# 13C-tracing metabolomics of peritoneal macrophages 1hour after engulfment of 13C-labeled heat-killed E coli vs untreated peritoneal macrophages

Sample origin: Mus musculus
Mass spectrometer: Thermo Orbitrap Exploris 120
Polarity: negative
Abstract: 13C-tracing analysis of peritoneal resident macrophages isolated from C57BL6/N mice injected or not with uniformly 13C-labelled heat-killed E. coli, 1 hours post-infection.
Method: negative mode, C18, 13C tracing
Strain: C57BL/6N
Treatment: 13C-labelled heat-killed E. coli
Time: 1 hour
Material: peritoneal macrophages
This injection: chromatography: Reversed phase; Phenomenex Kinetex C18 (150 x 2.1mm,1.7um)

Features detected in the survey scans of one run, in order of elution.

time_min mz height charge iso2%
3.63 160.937 3.7e5 - -
3.64 177.913 1.3e5 - -
3.64 83.050 9.5e4 - -
3.64 99.926 5.7e5 - -
3.64 201.957 3.6e5 - -
3.65 759.509 1.9e5 - -
3.65 240.081 9.9e4 - -
3.65 160.937 3.4e5 - -
3.65 303.145 1.5e5 - -
3.65 699.517 1.0e5 - -
3.65 137.987 1.0e5 - -
3.65 835.532 9.5e4 - -
3.66 157.051 6.3e5 - -
3.66 137.892 4.2e5 - -
3.66 255.197 1.3e5 - -
3.66 367.272 1.2e5 - -
3.66 138.971 1.1e5 - -
3.66 197.082 1.0e5 - -
3.66 87.009 8.7e5 - -
3.66 71.014 2.8e5 - -
3.66 213.113 1.5e5 - -
3.66 291.145 1.2e5 - -
3.66 431.229 9.9e4 - -
3.67 419.152 6.8e5 - -
3.67 161.914 5.3e5 - -
3.67 132.900 5.2e5 - -
3.67 817.623 2.2e5 1 -
3.67 155.866 1.8e5 - -
3.67 154.966 1.5e5 - -
3.67 341.137 1.2e5 - -
3.67 758.660 9.0e5 1 -
3.67 383.190 4.7e5 - -
3.67 341.223 2.9e5 - -
3.67 153.869 2.1e5 - -
3.67 429.213 1.9e5 - -
3.67 290.775 1.7e5 - -
3.67 128.010 1.5e5 - -
3.67 68.285 1.4e5 - -
3.67 171.030 1.2e5 - -
3.67 411.179 1.2e5 - -
3.68 187.061 8.1e5 - -
3.68 129.019 7.4e5 - -
3.68 83.025 5.9e5 - -
3.68 122.976 5.0e5 - -
3.68 68.174 4.1e5 - -
3.68 215.056 3.5e5 - -
3.68 421.148 2.8e5 - -
3.68 691.537 2.6e5 - -
3.68 303.109 2.2e5 - -
3.68 317.088 2.1e5 - -
3.68 925.844 2.0e5 - -
3.68 119.976 1.9e5 - -
3.68 656.459 1.7e5 - -
3.68 257.939 1.6e5 - -
3.68 95.952 1.5e5 - -
3.68 144.067 1.5e5 - -
3.68 138.890 1.4e5 - -
3.68 409.163 1.3e5 - -
3.68 343.177 1.3e5 - -
3.68 152.002 1.2e5 - -
3.68 100.004 1.0e5 - -
3.68 397.163 9.8e4 - -
3.68 523.349 1.0e6 1 -
3.68 589.469 9.7e5 1 -
3.68 329.270 8.2e5 1 -
3.68 70.816 7.6e5 - -
3.68 289.129 3.0e5 - -
3.68 301.129 2.8e5 - -
3.68 221.082 2.6e5 - -
3.68 70.816 2.2e5 - -
3.68 317.124 2.0e5 - -
3.68 649.436 1.8e5 - -
3.68 401.141 1.8e5 - -
3.68 112.015 1.7e5 - -
3.68 209.095 1.6e5 - -
3.68 71.067 1.5e5 - -
3.68 98.025 1.5e5 - -
3.68 140.986 1.3e5 - -
3.68 343.285 1.3e5 - -
3.68 444.245 1.3e5 - -
3.68 486.273 1.2e5 - -
3.68 351.122 1.2e5 - -
3.68 381.242 1.1e5 - -
3.68 171.048 1.1e5 - -
3.68 335.127 1.0e5 - -
3.68 572.482 7.0e5 1 42
3.68 217.072 5.9e5 - -
3.68 189.040 3.5e5 - -
3.68 589.518 3.5e5 1 -
3.68 169.051 3.5e5 - -
3.68 72.993 3.3e5 - -
3.68 143.035 2.6e5 - -
3.68 233.103 2.3e5 - -
3.68 241.145 2.0e5 - -
3.68 276.054 2.0e5 - -
3.68 301.093 1.9e5 - -
3.68 451.292 1.6e5 - -
3.68 353.137 1.6e5 - -
3.68 315.109 1.3e5 - -
3.68 233.067 1.2e5 - -
3.69 97.066 9.7e5 - -
3.69 78.919 9.1e5 - -
3.69 245.103 7.9e5 - -
3.69 175.061 5.9e5 - -
3.69 194.049 5.0e5 - -
3.69 227.093 4.6e5 - -
3.69 185.082 4.2e5 - -
3.69 243.087 3.2e5 - -
3.69 241.072 3.1e5 - -
3.69 199.061 3.0e5 - -
3.69 792.554 2.8e5 - -
3.69 114.020 2.1e5 - -
3.69 926.848 1.6e5 - -
3.69 227.129 1.6e5 - -
3.69 160.943 1.5e5 - -
3.69 125.061 1.4e5 - -
3.69 835.634 1.4e5 - -
3.69 346.993 1.3e5 - -
3.69 239.093 1.2e5 - -
3.69 131.035 1.1e6 - -
3.69 273.134 3.3e5 - -
3.69 287.114 3.2e5 - -
3.69 289.093 2.7e5 - -
3.69 127.076 2.7e5 - -
3.69 210.044 2.7e5 - -
3.69 185.046 2.2e5 - -
3.69 819.496 2.2e5 - -
3.69 727.548 2.1e5 - -
3.69 299.114 1.9e5 - -
3.69 271.082 1.8e5 - -
3.69 345.282 1.8e5 - -
3.69 155.071 1.6e5 - -
3.69 205.072 1.4e5 - -
3.69 286.275 1.4e5 - -
3.69 187.072 1.3e5 - -
3.69 164.035 1.1e5 - -
3.70 863.565 7.8e5 1 -
3.70 273.098 7.1e5 - -
3.70 767.543 4.5e5 - -
3.70 474.388 3.6e5 - -
3.70 275.114 2.6e5 - -
3.70 85.029 2.5e5 - -
3.70 113.061 2.0e5 - -
3.70 227.015 1.6e5 - -
3.70 113.024 1.5e5 - -
3.70 136.991 1.4e5 - -
3.70 767.521 1.3e5 - -
3.70 221.121 1.1e6 - -
3.70 201.077 9.9e5 - -
3.70 259.119 6.6e5 - -
3.70 213.077 5.4e5 - -
3.70 257.103 5.1e5 - -
3.70 115.040 4.7e5 - -
3.70 127.040 4.5e5 - -
3.70 743.523 4.4e5 1 -
3.70 161.100 3.9e5 - -
3.70 171.066 3.7e5 - -
3.70 203.056 3.6e5 - -
3.70 259.082 3.5e5 - -
3.70 75.009 3.3e5 - -
3.70 245.067 3.1e5 - -
3.70 241.108 2.9e5 - -
3.70 261.098 2.6e5 - -
3.70 231.124 2.4e5 - -
3.70 99.045 2.4e5 - -
3.70 345.156 2.1e5 - -
3.70 247.082 2.1e5 - -
3.70 102.020 2.1e5 - -
3.70 315.181 1.9e5 - -
3.70 654.441 1.9e5 - -
3.70 431.320 1.8e5 - -
3.70 371.171 1.8e5 - -
3.70 301.166 1.7e5 - -
3.70 357.155 1.7e5 - -
3.70 359.135 1.6e5 - -
3.70 759.518 1.5e5 - -
3.70 275.077 1.5e5 - -
3.70 285.207 1.5e5 - -
3.70 347.135 1.5e5 - -
3.70 259.155 1.4e5 - -
3.70 247.119 1.4e5 - -
3.70 174.049 1.3e5 - -
3.70 132.030 1.3e5 - -
3.70 343.140 1.3e5 - -
3.70 273.171 1.3e5 - -
3.70 720.498 1.2e5 - -
3.70 611.384 1.2e5 - -
3.70 389.182 1.1e5 - -
3.70 183.103 1.1e5 - -
3.71 129.056 1.0e6 - -
3.71 231.087 8.4e5 - -
3.71 165.019 7.4e5 - -
3.71 716.524 5.7e5 1 -
3.71 751.549 5.5e5 - -
3.71 94.981 5.0e5 - -
3.71 838.560 4.3e5 1 -
3.71 121.030 4.0e5 - -
3.71 189.077 3.9e5 - -
3.71 673.481 3.5e5 1 -
3.71 229.072 3.3e5 - -
3.71 243.124 3.2e5 - -
3.71 808.514 3.2e5 - -
3.71 764.523 3.1e5 1 -
3.71 389.292 3.0e5 - -
3.71 775.549 3.0e5 1 -
3.71 103.004 3.0e5 - -
3.71 217.108 2.9e5 - -
3.71 200.986 2.8e5 - -
3.71 152.986 2.6e5 - -
3.71 116.035 2.3e5 - -
3.71 133.051 2.2e5 - -
3.71 285.134 2.2e5 - -
3.71 647.466 2.2e5 - -
3.71 315.145 2.2e5 - -
3.71 701.513 2.0e5 - -
3.71 699.497 1.9e5 - -
3.71 245.139 1.9e5 - -
3.71 633.459 1.8e5 - -
3.71 170.046 1.7e5 - -
3.71 231.051 1.7e5 - -
3.71 201.040 1.7e5 - -
3.71 240.077 1.7e5 - -
3.71 774.527 1.6e5 - -
3.71 131.071 1.6e5 - -
3.71 285.098 1.5e5 - -
3.71 193.028 1.5e5 - -
3.71 269.103 1.5e5 - -
3.71 345.119 1.4e5 - -
3.71 119.035 1.3e5 - -
3.71 161.082 1.2e5 - -
3.71 167.071 1.2e5 - -
3.71 196.028 1.1e5 - -
3.71 255.124 1.1e5 - -
3.71 240.081 1.0e5 - -
3.71 111.045 1.0e5 - -
3.71 285.171 9.9e4 - -
3.71 473.385 1.1e6 - -
3.71 749.532 1.0e6 - -
3.71 744.555 1.0e6 1 16
3.71 812.545 8.3e5 1 -
3.71 742.540 7.8e5 1 -
3.71 836.545 7.1e5 1 -
3.71 746.514 5.8e5 - -
3.71 726.545 5.8e5 - -
3.71 143.071 5.2e5 - -
3.71 219.087 5.1e5 - -
3.71 698.513 4.8e5 1 -
3.71 229.108 3.8e5 - -
3.71 738.508 3.4e5 1 -
3.71 842.981 3.4e5 2 -
3.71 199.098 3.2e5 - -
3.71 306.040 3.1e5 - -
3.71 728.560 2.6e5 - -
3.71 87.617 2.5e5 - -
3.71 772.529 2.4e5 - -
3.71 688.492 2.4e5 1 -
3.71 257.139 2.3e5 - -
3.71 768.554 2.3e5 - -
3.71 73.029 2.3e5 - -
3.71 714.508 2.1e5 - -
3.71 287.150 2.1e5 - -
3.71 599.501 2.1e5 - -
3.71 331.140 2.0e5 - -
3.71 577.433 2.0e5 - -
3.71 373.054 2.0e5 - -
3.71 795.551 1.9e5 - -
3.71 313.129 1.6e5 - -
3.71 83.050 1.6e5 - -
3.71 885.550 1.6e5 - -
3.71 820.562 1.5e5 1 -
3.71 672.498 1.4e5 - -
3.71 782.498 1.3e5 - -
3.71 857.675 1.3e5 - -
3.71 462.299 1.2e5 - -
3.71 211.098 1.2e5 - -
3.72 593.373 6.1e5 - -
3.72 846.623 5.8e5 1 -
3.72 617.482 5.1e5 1 -
3.72 375.070 4.8e5 - -
3.72 840.576 4.8e5 1 -
3.72 449.295 4.6e5 - -
3.72 871.691 4.4e5 1 -
3.72 161.046 4.1e5 - -
3.72 737.537 3.7e5 1 40
3.72 425.185 3.6e5 - -
3.72 134.047 3.5e5 - -
3.72 842.592 3.1e5 - -
3.72 459.327 2.9e5 - -
3.72 271.119 2.8e5 - -
3.72 399.114 2.5e5 - -
3.72 868.607 2.3e5 - -
3.72 547.422 2.1e5 - -
3.72 436.283 2.1e5 - -
3.72 804.613 2.0e5 - -
3.72 317.161 1.9e5 - -
3.72 802.560 1.8e5 - -
3.72 229.145 1.7e5 - -
3.72 500.278 1.7e5 - -
3.72 331.176 1.6e5 - -
3.72 351.252 1.5e5 - -
3.72 213.113 1.5e5 - -
3.72 337.078 1.5e5 - -
3.72 359.171 1.5e5 - -
3.72 373.187 1.5e5 - -
3.72 216.063 1.4e5 - -
3.72 403.197 1.4e5 - -
3.72 138.971 1.3e5 - -
3.72 361.151 1.3e5 - -
3.72 431.229 1.3e5 - -
3.72 343.176 1.2e5 - -
3.72 333.156 1.2e5 - -
3.72 641.573 1.2e5 - -
3.72 97.328 1.1e5 - -
3.72 186.077 1.0e5 - -
3.72 845.674 1.0e5 - -
3.72 844.608 9.8e5 1 -
3.72 351.203 8.4e5 - -
3.72 816.576 7.9e5 1 -
3.72 747.566 7.0e5 1 -
3.72 792.576 6.7e5 1 -
3.72 596.526 6.2e5 1 -
3.72 299.099 4.4e5 - -
3.72 804.576 4.3e5 1 -
3.72 687.579 4.3e5 1 -
3.72 764.545 4.2e5 1 -
3.72 866.592 3.1e5 1 -
3.72 582.510 2.8e5 1 -
3.72 776.543 2.3e5 - -
3.72 830.592 2.2e5 - -
3.72 869.611 2.1e5 - -
3.72 169.087 2.0e5 - -
3.72 766.516 1.9e5 - -
3.72 222.125 1.7e5 - -
3.72 778.561 1.5e5 - -
3.72 579.357 1.5e5 - -
3.72 789.612 1.4e5 - -
3.72 776.581 1.4e5 - -
3.72 832.607 1.3e5 - -
3.72 387.203 1.2e5 - -
3.72 403.289 1.2e5 - -
3.72 271.155 1.1e5 - -
3.73 173.082 6.4e5 - -
3.73 401.130 2.3e5 - -
3.73 341.109 2.4e5 - -
3.73 852.612 1.8e5 - -
3.73 566.383 1.4e5 - -
3.73 167.997 1.4e5 - -
3.73 187.098 8.5e5 1 -
3.73 377.086 2.4e5 - -
3.73 578.347 1.3e5 - -
3.74 201.113 3.4e5 - -
3.74 343.995 2.0e5 - -
3.74 142.020 5.1e5 - -
3.74 172.958 2.4e5 - -
3.74 285.083 1.9e5 - -
3.74 234.976 1.7e5 - -
3.74 116.972 1.1e5 - -
3.75 156.991 6.5e5 - -
3.75 203.092 5.9e5 - -
3.75 382.275 5.8e5 - -
3.75 146.966 4.6e5 - -
3.75 223.020 3.9e5 - -
3.75 230.028 2.7e5 - -
3.75 305.023 2.2e5 - -
3.75 174.002 2.0e5 - -
3.75 291.007 1.3e5 - -
3.75 235.974 1.2e5 - -
3.75 142.975 1.1e5 - -
3.75 601.323 1.0e5 - -
3.75 143.021 1.0e5 - -
3.75 157.087 2.9e5 - -
3.75 208.935 1.7e5 - -
3.75 173.118 1.6e5 - -
3.75 215.129 1.4e5 - -
3.75 272.883 1.3e5 - -
3.75 119.947 1.0e5 - -
3.75 232.925 9.6e4 - -
3.76 196.902 6.0e5 - -
3.76 243.160 1.9e5 - -
3.76 187.134 1.2e5 - -
3.76 343.213 1.2e5 - -
3.76 174.954 1.1e5 - -
3.76 200.893 8.0e5 - -
3.76 185.118 3.3e5 - -
3.76 277.874 2.8e5 - -
3.76 176.949 2.5e5 - -
3.76 118.924 2.2e5 - -
3.76 242.176 2.0e5 - -
3.77 103.004 2.7e5 - -
3.77 96.976 2.2e5 - -
3.77 122.970 2.0e5 - -
3.77 290.903 1.6e5 - -
3.77 199.134 1.5e5 - -
3.77 265.148 1.4e5 - -
3.77 180.941 1.4e5 - -
3.77 297.153 1.1e5 - -
3.77 271.192 1.0e5 - -
3.77 238.912 2.9e5 - -
3.77 311.169 2.7e5 1 -
3.77 236.916 2.6e5 - -
